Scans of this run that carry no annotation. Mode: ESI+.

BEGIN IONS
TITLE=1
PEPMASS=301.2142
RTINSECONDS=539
301.210 100
175.034 23
259.105 11
248.941 11
276.936 10
231.101 9
282.706 8
159.070 7
144.105 6
299.310 6
299.699 6
197.030 6
240.146 6
267.166 5
299.333 5
229.055 5
258.011 5
266.951 5
END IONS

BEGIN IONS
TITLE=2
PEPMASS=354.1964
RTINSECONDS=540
303.182 100
332.212 39
331.183 30
285.177 28
304.171 18
268.954 16
312.111 16
305.067 15
333.243 15
331.050 14
292.166 13
268.866 13
326.196 13
322.196 12
147.082 12
305.215 12
308.902 11
321.251 11
END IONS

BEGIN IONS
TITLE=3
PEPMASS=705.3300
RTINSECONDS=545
608.263 100
609.264 59
535.237 14
610.273 12
475.216 11
523.398 11
608.151 7
607.220 6
476.226 6
549.256 5
448.228 5
447.213 5
449.831 4
535.206 4
285.180 4
313.279 4
196.017 4
579.750 4
END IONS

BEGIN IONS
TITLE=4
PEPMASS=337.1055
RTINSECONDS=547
337.102 100
308.908 20
331.209 13
276.904 12
296.327 11
326.178 11
223.004 10
297.900 10
310.883 10
311.910 10
230.933 10
279.928 8
293.877 8
312.915 8
306.992 8
330.938 8
153.157 7
159.108 7
END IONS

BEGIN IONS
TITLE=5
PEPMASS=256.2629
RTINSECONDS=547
256.260 100
189.055 12
229.047 12
88.078 10
234.941 9
227.073 8
185.107 8
251.949 7
139.076 6
102.082 6
212.939 6
216.033 5
223.962 5
117.111 5
216.076 5
191.968 5
244.075 5
233.914 5
END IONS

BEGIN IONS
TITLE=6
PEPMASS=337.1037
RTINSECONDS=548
337.104 100
308.910 17
306.893 16
326.079 16
275.877 15
78.002 15
300.866 15
245.911 12
305.881 12
315.104 12
310.898 12
326.679 12
284.949 11
290.891 10
277.247 9
281.746 9
249.985 8
253.021 8
END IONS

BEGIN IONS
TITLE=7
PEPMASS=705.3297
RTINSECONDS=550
608.259 100
609.263 36
535.234 21
669.018 9
403.828 8
436.849 8
508.826 8
580.266 8
428.214 7
475.221 7
608.085 7
486.316 6
511.539 6
549.240 6
196.979 6
244.995 6
365.937 6
554.275 6
END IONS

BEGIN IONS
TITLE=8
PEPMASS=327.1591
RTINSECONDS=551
327.163 100
285.115 37
308.917 17
297.108 15
157.070 13
263.906 13
265.090 13
167.088 12
306.909 12
156.945 11
121.066 11
153.110 10
282.082 10
155.090 10
325.337 10
271.107 9
147.077 9
171.049 9
END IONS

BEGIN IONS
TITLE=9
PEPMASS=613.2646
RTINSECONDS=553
613.266 100
571.250 83
527.273 21
570.232 20
497.222 16
572.254 15
438.218 14
419.512 14
323.812 13
432.820 13
422.199 13
568.426 11
532.358 11
591.357 11
359.867 11
561.193 11
332.200 10
407.287 10
END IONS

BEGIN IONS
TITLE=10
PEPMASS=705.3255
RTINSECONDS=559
608.263 100
609.270 36
535.238 15
475.210 9
476.217 7
610.278 6
607.240 6
503.221 5
550.258 5
549.250 4
544.803 3
548.255 3
560.434 3
432.201 3
537.233 3
448.211 3
535.181 2
443.362 2
END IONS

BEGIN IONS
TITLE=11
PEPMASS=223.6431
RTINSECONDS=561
212.136 100
203.130 82
221.149 21
167.018 17
194.128 17
111.114 15
131.003 15
197.958 14
149.015 12
193.129 12
199.999 12
96.045 11
188.119 11
194.990 10
171.108 9
179.978 9
190.034 9
220.021 9
END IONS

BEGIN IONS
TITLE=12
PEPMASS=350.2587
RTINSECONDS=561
350.259 100
112.029 29
331.220 25
131.000 18
223.047 12
149.008 10
313.216 9
155.091 8
295.213 8
313.283 7
163.154 7
121.026 7
240.139 6
347.052 6
313.131 6
239.791 5
329.666 5
239.220 5
END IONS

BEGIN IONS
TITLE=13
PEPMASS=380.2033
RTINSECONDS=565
299.118 100
380.201 80
285.106 14
203.062 14
218.074 12
199.065 12
177.043 10
183.877 10
317.185 10
309.175 10
271.104 9
319.870 9
329.893 9
81.070 9
301.888 9
282.205 9
85.028 8
281.100 8
END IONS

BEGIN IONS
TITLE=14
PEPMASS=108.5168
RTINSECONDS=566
98.512 100
87.003 20
97.030 12
108.518 12
96.008 10
99.511 10
106.529 9
96.510 7
END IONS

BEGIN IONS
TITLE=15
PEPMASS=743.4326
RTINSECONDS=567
743.433 100
519.295 13
465.210 6
195.002 4
247.131 4
542.392 3
520.306 3
541.383 3
717.259 3
648.970 3
101.028 3
631.661 3
429.207 3
638.022 3
663.448 3
201.163 2
559.402 2
284.064 2
END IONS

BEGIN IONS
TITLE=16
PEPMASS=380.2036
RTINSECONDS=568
380.204 100
299.116 47
335.192 21
281.113 20
263.093 12
199.067 9
209.085 8
97.032 8
149.134 7
253.107 7
281.083 7
282.108 7
361.389 7
273.863 7
337.879 7
171.117 6
199.091 6
281.034 6
END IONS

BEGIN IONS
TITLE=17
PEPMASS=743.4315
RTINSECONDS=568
743.436 100
465.208 11
612.805 4
448.139 3
611.716 3
309.180 3
335.252 3
281.114 3
299.117 3
519.295 3
335.198 2
491.326 2
317.896 2
395.168 2
434.268 2
675.593 2
195.004 2
443.225 2
END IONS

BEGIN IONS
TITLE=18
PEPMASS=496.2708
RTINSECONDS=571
487.265 100
487.762 46
333.173 21
335.190 20
496.274 19
317.175 10
351.167 9
454.745 9
406.907 9
119.082 8
321.035 8
409.212 8
94.078 7
257.119 7
282.134 6
488.258 6
352.192 6
325.208 6
END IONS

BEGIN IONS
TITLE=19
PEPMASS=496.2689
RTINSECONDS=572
487.265 100
487.767 62
488.269 39
333.175 38
335.192 21
496.263 11
318.181 10
458.819 10
350.159 9
293.043 9
321.056 9
406.241 9
217.158 9
370.784 9
349.164 8
305.068 8
419.817 8
282.181 8
END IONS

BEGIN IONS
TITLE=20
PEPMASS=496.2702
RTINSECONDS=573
487.263 100
487.761 27
488.269 22
335.188 15
496.267 14
317.178 9
177.009 8
349.166 6
356.150 6
351.183 6
336.198 5
488.760 5
478.863 5
488.232 5
348.158 5
449.420 4
330.275 4
319.155 4
END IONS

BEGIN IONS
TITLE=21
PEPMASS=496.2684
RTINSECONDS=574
487.266 100
487.761 37
488.267 19
496.267 13
335.188 9
479.397 8
487.219 8
494.278 8
259.214 7
317.176 7
348.159 7
488.774 7
333.172 6
494.332 6
467.508 6
318.189 6
475.104 5
131.083 5
END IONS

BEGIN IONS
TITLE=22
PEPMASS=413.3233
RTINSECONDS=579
413.325 100
370.881 33
364.745 21
344.370 18
291.021 16
384.354 16
177.059 15
368.901 15
349.952 15
388.888 15
133.102 14
318.875 14
356.846 14
174.985 14
290.199 14
393.828 14
301.203 13
231.223 12
END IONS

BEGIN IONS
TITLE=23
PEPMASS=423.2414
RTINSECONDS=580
423.242 100
374.210 27
331.165 26
367.177 23
317.191 19
91.040 18
349.166 18
361.238 18
358.377 18
273.107 16
261.108 13
272.890 11
133.107 10
222.842 10
374.108 10
397.367 10
420.270 10
232.074 10
END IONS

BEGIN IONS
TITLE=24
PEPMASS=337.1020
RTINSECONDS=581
337.106 100
270.316 13
215.865 13
253.078 12
284.847 12
308.921 12
274.833 11
250.862 10
270.919 10
271.869 10
335.174 10
292.894 10
308.181 9
227.989 8
237.029 5
END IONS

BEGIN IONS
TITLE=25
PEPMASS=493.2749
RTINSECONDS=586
493.274 100
349.163 56
273.099 32
303.827 30
367.173 28
322.116 27
316.126 26
442.841 26
213.076 25
263.032 25
400.104 25
142.071 23
163.057 23
284.125 23
365.162 23
156.993 22
291.138 22
341.689 22
END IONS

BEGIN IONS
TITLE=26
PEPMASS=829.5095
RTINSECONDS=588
829.509 100
519.292 13
507.400 7
825.973 4
551.281 4
826.990 3
157.104 3
553.273 3
336.259 3
529.654 3
552.283 3
763.937 3
255.164 3
423.240 3
596.547 2
737.623 2
213.152 2
685.090 2
END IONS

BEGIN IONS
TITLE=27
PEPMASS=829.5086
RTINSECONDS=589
829.506 100
507.414 9
519.290 6
313.279 6
335.258 5
243.083 5
493.773 5
825.942 5
826.592 5
727.035 5
551.297 4
505.653 4
340.963 4
344.884 4
572.714 4
487.037 4
520.297 3
775.454 3
END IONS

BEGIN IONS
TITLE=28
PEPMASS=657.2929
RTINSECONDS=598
657.299 100
611.256 32
583.262 25
613.295 24
614.309 22
584.262 21
612.252 20
423.221 19
654.404 19
655.403 13
553.278 13
569.234 13
568.264 12
409.214 12
525.247 12
638.304 12
581.228 11
429.213 11
END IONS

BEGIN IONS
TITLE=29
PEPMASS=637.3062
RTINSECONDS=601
637.309 100
581.241 89
525.181 41
337.024 38
582.247 35
635.287 28
526.181 20
460.827 15
393.087 14
136.919 13
633.220 12
474.294 11
260.989 10
408.969 10
244.165 10
147.116 10
295.107 10
492.256 10
END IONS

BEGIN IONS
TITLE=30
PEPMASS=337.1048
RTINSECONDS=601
335.182 100
261.067 40
203.023 19
166.999 17
279.070 16
177.048 15
163.150 14
308.880 14
93.070 13
242.932 13
111.042 13
221.924 12
80.949 12
220.977 12
330.399 12
243.050 11
314.887 10
174.100 10
END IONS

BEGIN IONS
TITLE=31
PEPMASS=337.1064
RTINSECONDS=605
335.181 100
337.106 100
335.226 56
331.213 38
303.236 37
303.737 23
221.031 22
203.022 18
241.218 16
313.203 15
312.238 14
294.237 13
314.211 12
261.067 10
300.926 9
318.285 9
111.079 9
128.147 9
END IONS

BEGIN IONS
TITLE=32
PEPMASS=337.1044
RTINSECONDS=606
331.215 100
337.106 91
335.225 55
335.178 44
332.221 25
185.013 22
303.233 19
313.168 18
241.213 16
199.021 15
203.029 15
314.748 15
195.053 14
207.139 14
313.205 14
318.219 14
229.236 14
279.064 14
END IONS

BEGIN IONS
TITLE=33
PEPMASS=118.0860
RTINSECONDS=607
118.085 100
104.938 8
END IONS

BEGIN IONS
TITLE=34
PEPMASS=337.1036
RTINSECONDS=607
337.100 100
331.219 61
335.220 43
335.183 19
332.215 18
313.209 15
313.180 13
279.078 12
281.268 12
295.199 12
135.115 10
292.842 10
312.739 10
335.320 10
240.130 9
174.893 9
99.985 8
305.725 8
END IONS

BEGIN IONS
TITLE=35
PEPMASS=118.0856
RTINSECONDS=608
118.085 100
97.010 7
END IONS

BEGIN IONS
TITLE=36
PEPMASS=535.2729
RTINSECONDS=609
535.271 100
447.217 12
435.253 9
507.283 5
405.209 4
433.203 4
448.225 4
419.222 4
422.229 3
434.202 3
533.248 3
462.238 3
434.251 3
436.250 3
389.178 2
420.226 2
507.240 2
492.248 2
END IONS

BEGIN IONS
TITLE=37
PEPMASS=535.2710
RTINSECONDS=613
535.272 100
447.215 13
405.204 9
448.227 8
419.221 7
507.269 7
420.226 7
435.245 5
433.203 5
434.223 4
508.279 4
406.208 4
509.282 4
225.033 3
465.233 3
506.225 3
533.259 3
178.070 3
END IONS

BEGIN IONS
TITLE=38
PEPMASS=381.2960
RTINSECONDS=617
381.292 100
357.188 16
313.145 13
125.137 12
340.162 11
215.048 11
138.849 10
155.011 10
379.162 9
112.992 9
338.341 8
181.058 8
257.080 8
368.870 8
197.066 8
205.014 8
310.852 8
359.193 8
END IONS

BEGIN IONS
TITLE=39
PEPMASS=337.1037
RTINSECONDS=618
337.104 100
323.691 28
311.889 17
266.895 16
321.877 16
252.069 16
335.226 16
309.828 14
228.931 13
332.212 12
328.887 11
312.388 10
289.019 9
307.867 9
308.853 9
318.240 9
77.930 9
247.206 8
END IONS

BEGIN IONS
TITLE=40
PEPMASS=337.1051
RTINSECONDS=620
337.104 100
314.162 11
174.962 10
185.058 9
183.027 9
186.882 9
209.119 8
331.212 8
334.373 8
292.155 7
119.016 7
220.120 7
163.905 6
226.896 6
235.896 6
141.906 6
274.024 6
293.324 6
END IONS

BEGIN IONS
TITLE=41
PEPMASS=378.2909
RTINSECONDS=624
378.290 100
359.247 17
341.235 14
112.026 9
223.047 8
359.314 5
341.305 5
342.247 5
149.008 4
267.266 4
254.168 4
95.088 4
268.272 4
90.975 3
217.141 3
341.283 3
323.229 3
360.253 2
END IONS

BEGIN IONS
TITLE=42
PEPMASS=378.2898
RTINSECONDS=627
378.289 100
359.254 27
341.309 12
267.248 11
359.309 10
149.013 8
341.234 8
131.002 8
245.150 8
309.264 8
258.084 8
355.133 8
112.033 7
349.928 7
350.753 7
255.190 6
364.091 6
109.099 6
END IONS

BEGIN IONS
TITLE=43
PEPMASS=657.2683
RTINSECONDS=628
657.270 100
312.841 10
457.221 9
643.307 8
450.239 8
275.197 7
524.191 7
575.243 7
636.084 7
654.628 7
385.349 7
475.805 7
565.757 7
636.283 7
542.107 6
359.137 6
387.285 6
422.359 5
END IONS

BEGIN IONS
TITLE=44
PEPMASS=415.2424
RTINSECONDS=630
406.238 100
406.739 78
335.191 28
317.179 26
351.182 23
333.174 16
415.239 14
161.126 11
407.234 10
259.209 10
81.070 9
406.661 8
400.711 8
373.710 7
158.999 6
267.123 6
237.027 6
260.224 6
END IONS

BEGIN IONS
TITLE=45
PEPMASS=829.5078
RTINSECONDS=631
829.505 100
743.430 72
744.447 38
827.479 19
811.498 9
519.304 9
273.146 8
508.402 7
745.440 7
565.549 6
301.093 6
465.209 6
782.946 6
827.962 6
551.287 6
391.852 6
782.701 6
825.558 6
END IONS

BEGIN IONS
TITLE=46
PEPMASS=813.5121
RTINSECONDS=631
813.511 100
519.295 5
612.466 5
535.300 5
605.344 2
811.502 2
536.278 2
810.519 2
537.258 2
135.116 2
101.099 2
241.184 2
245.142 2
334.239 2
544.325 1
613.485 1
317.259 1
175.156 1
END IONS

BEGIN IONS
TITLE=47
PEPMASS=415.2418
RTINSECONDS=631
406.235 100
406.739 47
335.195 18
317.181 15
333.171 10
385.216 8
133.100 7
95.097 6
259.207 5
353.123 5
413.334 5
277.219 5
105.071 5
361.661 5
81.070 4
333.253 4
129.073 4
315.160 4
END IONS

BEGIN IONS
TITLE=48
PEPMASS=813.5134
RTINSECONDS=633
813.510 100
519.295 11
535.280 6
431.224 5
241.216 5
594.454 4
335.255 4
622.206 4
460.286 4
582.556 4
675.398 4
315.203 4
121.097 3
606.644 3
619.349 3
284.216 3
245.124 3
563.287 3
END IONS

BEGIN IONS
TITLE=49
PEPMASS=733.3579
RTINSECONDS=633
636.295 100
637.304 35
475.216 11
535.239 11
576.270 10
635.285 10
638.296 9
536.228 9
476.217 7
577.272 6
200.010 4
519.228 4
82.946 3
521.223 3
503.211 3
561.233 3
507.238 3
291.194 3
END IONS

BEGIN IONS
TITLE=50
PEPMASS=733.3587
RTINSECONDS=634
636.292 100
637.300 29
535.238 24
475.225 23
576.278 19
536.235 13
476.205 10
733.356 10
167.147 10
635.282 10
638.295 10
360.154 9
575.256 9
306.314 9
489.244 9
498.774 8
474.197 7
328.202 7
END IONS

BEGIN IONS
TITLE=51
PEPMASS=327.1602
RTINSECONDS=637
285.111 100
259.103 76
297.116 60
227.071 50
251.903 35
118.969 34
203.877 34
210.064 34
271.095 33
285.278 33
197.063 32
179.086 31
288.083 31
217.042 30
223.022 28
270.112 28
290.084 28
241.044 27
END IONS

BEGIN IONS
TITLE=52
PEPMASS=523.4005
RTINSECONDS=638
523.399 100
444.803 9
163.148 9
498.476 9
414.685 8
431.811 8
295.876 8
366.998 8
447.285 8
481.471 8
229.146 7
357.232 7
515.203 7
420.820 7
193.124 7
196.078 6
263.205 6
313.273 6
END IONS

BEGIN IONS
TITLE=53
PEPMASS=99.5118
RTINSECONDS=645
97.009 100
88.004 76
98.005 27
96.992 24
END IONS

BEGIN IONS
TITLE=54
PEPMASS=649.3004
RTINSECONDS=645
649.303 100
575.264 25
475.209 8
547.258 8
447.219 7
576.270 7
521.256 6
549.292 5
548.297 5
549.327 5
549.243 5
459.219 4
603.259 4
419.232 4
462.211 4
473.197 4
475.248 4
595.678 4
END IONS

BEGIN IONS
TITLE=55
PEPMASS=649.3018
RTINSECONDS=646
649.302 100
575.262 20
621.304 8
576.270 7
575.180 6
547.244 6
475.208 6
461.193 5
577.258 5
473.199 4
550.271 4
622.300 3
548.209 3
472.179 3
520.241 3
446.239 3
419.197 3
474.205 3
END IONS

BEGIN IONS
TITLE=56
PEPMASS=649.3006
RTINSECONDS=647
649.302 100
575.271 25
576.274 10
622.273 8
520.346 8
447.209 7
240.190 7
475.201 7
201.170 7
473.737 7
248.221 7
562.661 7
606.623 6
182.078 6
510.228 6
549.256 6
548.278 6
487.222 6
END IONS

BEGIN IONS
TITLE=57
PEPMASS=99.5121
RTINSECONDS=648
97.008 100
88.004 41
88.990 39
87.939 27
97.026 26
END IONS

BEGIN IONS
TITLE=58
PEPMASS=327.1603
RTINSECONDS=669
261.893 100
271.092 98
239.068 95
281.909 93
263.889 89
280.909 86
279.901 84
116.971 80
255.066 66
284.813 64
188.865 59
158.962 57
253.082 55
245.880 54
293.286 54
229.050 50
264.890 50
244.895 48
END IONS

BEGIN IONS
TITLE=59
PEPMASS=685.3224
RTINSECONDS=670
685.329 100
640.276 46
525.287 38
641.328 35
612.294 34
639.288 34
609.302 26
523.295 22
407.219 20
522.259 20
507.245 19
452.796 16
353.301 16
611.279 15
552.279 15
596.255 14
252.160 14
376.859 14
END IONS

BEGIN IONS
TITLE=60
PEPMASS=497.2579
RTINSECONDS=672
335.152 100
332.151 48
225.037 30
337.147 27
336.165 22
335.259 20
189.002 19
279.089 18
338.151 15
228.046 15
336.266 15
91.036 14
261.221 14
243.050 14
169.012 14
497.257 13
198.999 13
246.049 12
END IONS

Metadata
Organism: Citrus sinensis
Mass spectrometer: maXis 4G
Preparation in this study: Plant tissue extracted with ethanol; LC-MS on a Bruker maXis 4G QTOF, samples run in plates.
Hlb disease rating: 5
Genotype: rootstock: Swingle
Strain: Valencia
Health: Sick
Material: Leaf
Title: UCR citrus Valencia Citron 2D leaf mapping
